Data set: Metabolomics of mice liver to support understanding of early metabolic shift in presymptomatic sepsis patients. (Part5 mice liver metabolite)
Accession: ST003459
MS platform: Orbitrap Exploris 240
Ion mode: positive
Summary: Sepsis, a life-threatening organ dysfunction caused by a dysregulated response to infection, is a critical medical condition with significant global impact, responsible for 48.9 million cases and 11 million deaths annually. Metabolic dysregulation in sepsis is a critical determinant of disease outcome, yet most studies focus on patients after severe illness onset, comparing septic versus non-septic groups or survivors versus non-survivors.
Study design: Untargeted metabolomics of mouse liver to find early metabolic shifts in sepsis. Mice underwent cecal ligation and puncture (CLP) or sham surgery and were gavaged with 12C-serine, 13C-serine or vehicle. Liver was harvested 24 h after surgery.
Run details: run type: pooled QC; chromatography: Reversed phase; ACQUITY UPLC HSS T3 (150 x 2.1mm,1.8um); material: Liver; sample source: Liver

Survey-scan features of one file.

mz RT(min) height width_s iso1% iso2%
317.116 4.19 3.5e5 3 11 13
345.225 4.19 3.0e5 4 15 -
317.182 4.19 2.8e5 5 13 -
448.210 4.19 2.4e5 3 23 -
502.130 4.19 1.8e5 3 46 -
578.297 4.19 1.7e5 3 28 -
363.121 4.19 1.7e5 3 18 -
763.311 4.19 1.6e5 3 52 -
87.100 4.20 6.5e5 3 - -
221.095 4.22 3.6e5 4 9 -
367.144 4.23 2.5e5 3 23 -
143.081 4.23 2.3e5 3 - -
237.090 4.23 1.6e5 4 - -
74.096 4.24 3.6e5 10 - -
261.094 4.24 2.2e5 3 - -
254.111 4.24 1.3e5 3 - -
256.139 4.24 1.2e5 3 - -
219.134 4.25 1.3e6 3 10 -
90.055 4.25 2.2e5 2 - -
148.977 4.25 1.6e5 57 - -
239.113 4.25 1.4e5 3 - -
215.994 4.25 1.4e5 3 - -
254.139 4.25 1.2e5 5 - -
117.959 4.27 1.4e6 13 - -
268.141 4.27 1.4e5 4 - -
118.966 4.27 1.4e5 27 - -
119.959 4.27 1.4e5 10 - -
118.086 4.28 1.0e6 6 - -
138.043 4.28 5.6e5 4 6 -
90.055 4.28 4.9e5 3 - -
89.964 4.28 4.6e5 3 - -
132.065 4.28 2.4e5 3 - -
295.066 4.29 1.1e6 3 13 -
175.002 4.29 3.9e5 4 8 -
140.056 4.29 1.7e5 3 - -
236.971 4.29 1.7e5 3 - -
522.327 4.29 1.5e5 2 - -
114.055 4.29 1.4e5 5 - -
232.129 4.30 9.2e5 3 11 -
335.006 4.30 4.5e5 5 18 44
88.076 4.30 2.1e5 9 8 -
380.112 4.30 1.2e5 3 - -
89.964 4.31 4.1e5 3 - -
382.717 4.32 2.9e5 2 30 -
259.171 4.32 2.3e5 3 - -
181.026 4.34 1.7e5 4 - -
215.994 4.34 1.6e5 5 - -
193.064 4.34 1.3e5 3 - -
119.959 4.34 1.2e5 6 - -
89.964 4.35 4.4e5 40 - -
88.076 4.35 2.4e5 4 - -
317.193 4.36 1.3e5 2 - -
319.140 4.36 1.2e5 3 - -
146.118 4.37 3.8e5 11 9 -
262.129 4.38 9.3e5 3 - -
167.091 4.38 5.7e5 10 8 -
152.107 4.38 4.6e5 7 12 -
139.050 4.38 1.6e5 4 - -
403.230 4.40 5.0e5 3 - -
246.145 4.40 4.5e5 3 10 -
226.082 4.40 4.2e5 3 - -
228.098 4.40 3.0e5 3 - -
264.101 4.40 1.9e5 3 - -
250.080 4.40 1.7e5 3 - -
228.134 4.40 1.6e5 3 - -
136.076 4.41 1.3e6 4 9 -
189.073 4.41 7.6e5 8 8 -
269.113 4.41 3.2e5 3 - -
204.063 4.41 2.3e5 4 - -
201.123 4.41 1.3e5 4 - -
395.233 4.42 5.8e5 3 48 -
472.749 4.42 4.3e5 2 38 -
123.044 4.42 4.2e5 4 - -
147.044 4.42 3.5e5 4 - -
282.006 4.42 3.1e5 4 - -
119.049 4.42 1.9e5 3 - -
252.151 4.42 1.7e5 4 - -
205.118 4.43 4.2e5 2 10 -
289.151 4.43 4.1e5 3 - -
187.108 4.43 3.3e5 3 - -
134.081 4.43 1.3e5 4 - -
207.080 4.44 5.6e5 4 - -
158.154 4.46 1.2e6 3 10 -
258.181 4.46 2.6e5 3 - -
233.113 4.46 2.1e5 4 - -
117.959 4.47 1.2e6 17 - -
269.161 4.47 7.9e5 4 13 -
345.225 4.47 5.0e5 3 - -
74.096 4.47 2.9e5 13 - -
202.119 4.47 2.0e5 4 - -
204.087 4.48 1.2e6 3 - -
258.108 4.48 1.2e6 3 - -
126.066 4.48 9.2e5 3 - -
236.113 4.48 7.5e5 3 10 -
290.182 4.48 4.5e5 3 - -
186.076 4.48 4.2e5 3 - -
261.095 4.48 3.9e5 3 - -
304.139 4.48 3.3e5 3 - -
258.095 4.48 2.6e5 3 - -
239.113 4.48 2.2e5 3 - -
256.139 4.48 1.8e5 3 - -
126.055 4.48 1.6e5 3 - -
74.060 4.49 2.6e5 53 - -
260.197 4.50 1.0e6 3 11 -
186.124 4.50 9.0e5 3 - -
371.240 4.50 6.4e5 3 - -
318.177 4.50 5.6e5 3 - -
336.711 4.50 3.8e5 3 - -
116.071 4.50 2.4e5 21 - -
295.129 4.50 2.4e5 3 - -
635.141 4.50 1.9e5 3 - -
274.187 4.50 1.4e5 3 - -
388.255 4.50 1.4e5 3 - -
233.642 4.50 1.4e5 4 - -
249.108 4.51 1.1e6 2 - -
118.086 4.51 9.7e5 13 - -
667.079 4.51 8.8e5 3 39 29
195.459 4.51 5.3e5 3 - -
227.103 4.51 4.3e5 3 - -
217.118 4.51 3.3e5 3 - -
130.050 4.51 3.0e5 3 - -
309.592 4.51 2.2e5 3 - -
484.117 4.51 2.0e5 3 - -
245.113 4.51 1.3e5 3 - -
618.176 4.51 1.3e5 3 - -
666.072 4.51 1.3e5 3 - -
289.151 4.53 2.6e5 3 - -
84.044 4.53 2.1e5 84 - -
438.235 4.53 1.6e5 3 - -
331.209 4.53 1.2e5 4 - -
214.634 4.54 3.5e5 2 - -
523.299 4.55 1.2e6 3 27 -
381.159 4.55 2.9e5 2 - -
431.261 4.55 2.0e5 3 - -
322.107 4.55 1.2e5 3 - -
389.240 4.55 1.2e5 3 - -
187.108 4.56 9.2e5 3 - -
175.023 4.56 5.6e5 3 - -
208.653 4.56 3.5e5 3 20 -
416.298 4.56 2.9e5 3 - -
276.101 4.56 2.8e5 4 - -
252.965 4.56 2.7e5 3 - -
289.113 4.56 2.3e5 3 - -
154.025 4.56 2.0e5 2 - -
200.139 4.56 2.0e5 3 - -
251.106 4.56 1.5e5 3 - -
384.551 4.56 1.3e5 3 - -
80.049 4.57 1.0e6 12 - -
317.218 4.57 9.6e5 3 15 -
180.102 4.58 1.4e6 3 10 -
360.188 4.58 2.4e5 3 - -
104.071 4.59 1.0e6 3 - -
344.147 4.59 9.6e5 3 - -
262.140 4.59 5.8e5 3 - -
229.118 4.59 4.8e5 3 - -
197.090 4.59 2.3e5 3 - -
297.108 4.59 2.1e5 3 - -
282.142 4.59 1.8e5 3 - -
319.161 4.59 1.7e5 3 - -
381.230 4.59 1.6e5 3 - -
290.135 4.59 1.5e5 4 - -
283.129 4.61 8.9e5 3 - -
86.096 4.61 6.4e5 3 - -
283.033 4.61 5.5e5 3 - -
345.002 4.61 3.7e5 3 - -
133.049 4.61 3.4e5 3 - -
468.220 4.61 2.5e5 3 22 -
444.926 4.61 2.1e5 3 - -
215.139 4.61 1.8e5 3 - -
150.058 4.62 3.0e5 3 9 -
217.118 4.62 2.4e5 3 - -
255.095 4.62 1.7e5 2 - -
402.246 4.62 1.7e5 4 - -
120.065 4.62 1.3e5 3 - -
90.055 4.63 5.4e5 3 - -
219.097 4.63 3.0e5 3 - -
292.143 4.63 2.7e5 3 - -
241.080 4.63 2.5e5 3 - -
130.050 4.63 2.1e5 3 - -
277.103 4.63 1.7e5 2 - -
215.103 4.64 3.7e5 4 - -
222.656 4.64 2.0e5 3 - -
331.234 4.64 1.8e5 2 - -
278.117 4.65 7.3e5 3 - -
232.129 4.65 4.7e5 3 - -
214.119 4.65 3.9e5 3 - -
260.106 4.65 1.6e5 3 - -
261.090 4.65 1.5e5 2 - -
86.060 4.66 2.1e5 4 - -
287.669 4.66 1.7e5 3 - -
338.075 4.67 9.1e5 3 - -
288.659 4.67 4.0e5 2 - -
576.310 4.67 3.5e5 2 - -
112.051 4.67 3.0e5 7 - -
282.142 4.67 2.7e5 5 - -
196.181 4.67 2.7e5 3 - -
383.138 4.67 2.3e5 3 - -
373.256 4.67 1.8e5 3 - -
210.112 4.67 1.6e5 8 - -
204.134 4.68 1.1e6 3 - -
495.256 4.68 3.6e5 3 30 -
586.849 4.68 1.8e5 3 67 -
147.076 4.68 1.7e5 3 - -
327.682 4.70 2.9e5 4 - -
303.166 4.71 3.8e5 3 - -
291.648 4.71 3.5e5 2 - -
582.288 4.71 2.4e5 3 - -
325.148 4.71 2.0e5 3 - -
265.085 4.71 1.8e5 3 - -
96.044 4.71 1.7e5 39 - -
222.656 4.71 1.5e5 3 - -
377.203 4.71 1.4e5 3 - -
252.123 4.72 1.5e5 10 21 -
240.990 4.72 1.4e5 3 - -
307.025 4.73 1.1e6 3 11 42
299.693 4.73 8.1e5 3 26 -
260.197 4.73 7.4e5 3 16 -
345.028 4.73 3.4e5 3 - -
347.028 4.73 2.9e5 3 - -
79.042 4.73 1.8e5 3 - -
202.004 4.73 1.8e5 5 - -
222.980 4.73 1.6e5 3 - -
306.166 4.73 1.2e5 3 - -
368.910 4.73 1.2e5 3 - -
215.139 4.74 1.0e6 4 11 -
250.144 4.74 1.6e5 8 - -
145.049 4.74 1.5e5 5 - -
159.013 4.74 1.2e5 100 - -
416.262 4.74 1.2e5 3 - -
86.096 4.75 5.4e5 3 - -
251.106 4.75 4.8e5 3 - -
374.240 4.75 2.4e5 3 - -
269.161 4.75 1.7e5 2 - -
420.202 4.75 1.4e5 3 - -
258.174 4.75 1.3e5 3 - -
219.712 4.78 1.4e6 3 24 -
267.134 4.78 7.1e5 3 - -
500.319 4.78 3.4e5 3 43 -
380.209 4.78 2.9e5 3 30 -
300.084 4.79 6.6e5 3 - -
443.801 4.79 6.4e5 3 47 -
377.197 4.79 5.3e5 3 - -
296.203 4.79 2.7e5 3 52 -
211.033 4.79 2.7e5 3 - -
265.182 4.79 2.4e5 3 - -
286.187 4.79 2.3e5 3 - -
202.107 4.79 2.2e5 3 - -
479.757 4.79 2.0e5 3 51 -
159.065 4.79 1.4e5 4 - -
303.145 4.80 1.0e6 3 17 -
233.113 4.80 7.0e5 3 - -
166.072 4.80 2.2e5 3 - -
427.230 4.80 1.8e5 3 - -
278.676 4.80 1.7e5 3 - -
339.059 4.81 1.4e6 3 12 -
118.086 4.81 9.6e5 20 - -
488.265 4.81 3.6e5 3 - -
114.055 4.81 3.5e5 4 - -
97.028 4.81 2.3e5 3 - -
276.156 4.81 1.5e5 2 - -
112.050 4.81 1.4e5 4 - -
227.032 4.81 1.2e5 2 - -
217.068 4.81 1.2e5 14 - -
177.076 4.81 1.2e5 10 - -
408.711 4.82 1.0e6 3 40 -
72.044 4.82 4.8e5 3 - -
236.128 4.82 3.3e5 11 13 -
407.207 4.82 2.3e5 3 - -
126.066 4.82 2.0e5 3 - -
290.135 4.82 2.0e5 3 - -
314.665 4.82 1.9e5 3 - -
452.770 4.82 1.7e5 3 - -
229.155 4.82 1.6e5 3 - -
261.661 4.83 4.6e5 4 27 -
245.161 4.83 4.0e5 3 - -
264.101 4.83 2.8e5 3 - -
302.182 4.83 2.6e5 3 45 -
156.138 4.85 1.9e5 3 - -
445.277 4.85 1.2e5 3 - -
238.093 4.86 4.0e5 3 - -
215.103 4.86 3.7e5 3 - -
318.177 4.86 3.3e5 2 - -
311.124 4.86 2.3e5 3 - -
416.262 4.86 2.3e5 3 - -
252.159 4.87 9.3e5 7 15 -
407.251 4.87 4.9e5 4 46 -
222.656 4.87 1.8e5 3 19 -
359.265 4.87 1.6e5 3 - -
205.118 4.88 6.2e5 3 7 -
345.213 4.88 2.1e5 3 - -
358.712 4.89 2.2e5 2 - -
271.065 4.91 1.4e6 3 - -
217.057 4.91 7.0e5 3 - -
174.051 4.91 5.5e5 3 - -
254.038 4.91 4.7e5 3 - -
287.039 4.91 3.2e5 3 - -
345.225 4.91 2.9e5 2 15 -
217.118 4.91 1.4e5 3 - -
164.057 4.92 7.3e5 4 - -
359.240 4.92 3.4e5 3 - -
451.738 4.92 2.7e5 2 - -
186.039 4.92 1.4e5 3 - -
260.197 4.93 1.1e6 3 13 -
251.064 4.93 6.4e5 2 - -
165.041 4.93 3.2e5 3 - -
285.580 4.93 2.8e5 2 - -
113.035 4.93 2.2e5 3 - -
323.193 4.93 1.8e5 2 - -
117.055 4.93 1.4e5 14 - -
389.240 4.93 1.3e5 3 - -
154.050 4.94 1.2e6 3 10 -
175.048 4.94 9.2e5 3 - -
168.066 4.94 4.1e5 3 - -
238.144 4.94 2.8e5 16 - -
291.672 4.94 2.5e5 2 - -
311.665 4.94 1.9e5 2 - -
166.050 4.94 1.8e5 3 - -
253.118 4.95 8.1e5 3 - -
430.241 4.95 2.7e5 5 - -
270.156 4.95 2.1e5 3 - -
359.265 4.95 1.4e5 5 - -
383.704 4.95 1.3e5 3 36 -
320.171 4.97 4.8e5 3 18 -
112.050 4.97 1.4e5 4 - -
482.236 4.98 7.9e5 3 22 -
176.092 4.98 2.4e5 3 - -
231.134 4.98 1.8e5 3 - -
384.704 4.98 1.5e5 3 - -
178.123 4.98 1.2e5 11 - -
667.358 4.99 6.5e5 3 63 -
478.108 4.99 3.9e5 3 - -
463.214 4.99 2.0e5 3 72 -
154.086 4.99 1.5e5 2 - -
131.070 4.99 1.2e5 10 - -
86.096 5.00 1.4e6 3 - -
239.103 5.00 1.1e6 3 - -
385.129 5.00 4.3e5 3 15 -
244.129 5.00 2.4e5 3 - -
225.121 5.00 1.8e5 2 - -
136.076 5.00 1.3e5 4 - -
322.107 5.01 1.2e6 3 12 -
139.050 5.01 1.1e6 3 - -
161.032 5.01 4.6e5 3 - -
140.034 5.01 2.9e5 3 - -
467.267 5.01 2.3e5 3 50 -
263.124 5.01 2.0e5 2 - -
122.024 5.01 1.6e5 3 - -
246.206 5.01 1.3e5 3 - -
268.104 5.03 9.4e5 3 - -
453.123 5.03 8.3e5 2 - -
340.198 5.03 1.4e5 3 - -
246.145 5.03 1.4e5 3 - -
253.505 5.04 9.5e5 3 40 -
436.272 5.04 3.6e5 3 62 -
400.261 5.04 2.3e5 3 - -
257.113 5.04 1.7e5 3 - -
437.251 5.04 1.6e5 3 - -
359.240 5.05 6.6e5 3 - -
513.794 5.05 5.8e5 2 - -
276.144 5.05 5.3e5 3 - -
446.272 5.05 4.6e5 3 - -
387.272 5.05 4.2e5 3 - -
444.229 5.05 3.9e5 3 50 -
471.220 5.05 3.4e5 3 - -
374.719 5.05 2.4e5 3 46 -
365.149 5.05 1.6e5 3 - -
119.959 5.05 1.5e5 109 - -
317.182 5.05 1.4e5 4 - -
310.176 5.06 1.3e6 7 17 2
575.125 5.06 1.2e6 3 29 13
153.066 5.06 1.0e6 3 8 -
138.043 5.06 5.9e5 3 - -
369.013 5.06 4.8e5 3 - -
74.096 5.06 3.5e5 33 - -
599.091 5.06 3.3e5 3 37 59
313.126 5.06 3.0e5 4 - -
409.219 5.06 2.9e5 2 - -
459.268 5.06 2.8e5 3 - -
637.094 5.06 2.5e5 3 - -
358.712 5.06 2.0e5 3 - -
457.154 5.06 1.7e5 3 - -
129.055 5.06 1.3e5 3 - -
140.056 5.06 1.3e5 4 - -
187.108 5.06 1.2e5 3 - -
274.176 5.07 6.6e5 5 13 -
442.769 5.07 2.9e5 3 - -
258.145 5.07 2.7e5 4 - -
375.235 5.07 2.0e5 3 - -
388.255 5.07 1.5e5 4 - -
417.246 5.08 4.5e5 4 24 -
217.118 5.08 3.3e5 3 - -
201.123 5.08 2.6e5 3 - -
316.187 5.08 2.6e5 2 - -
430.223 5.08 2.4e5 2 - -
542.957 5.08 2.3e5 2 49 -
419.214 5.08 1.3e5 3 - -
223.118 5.09 1.0e6 15 10 -
627.175 5.09 9.7e5 3 35 22
345.225 5.09 2.9e5 3 - -
479.256 5.09 1.7e5 3 - -
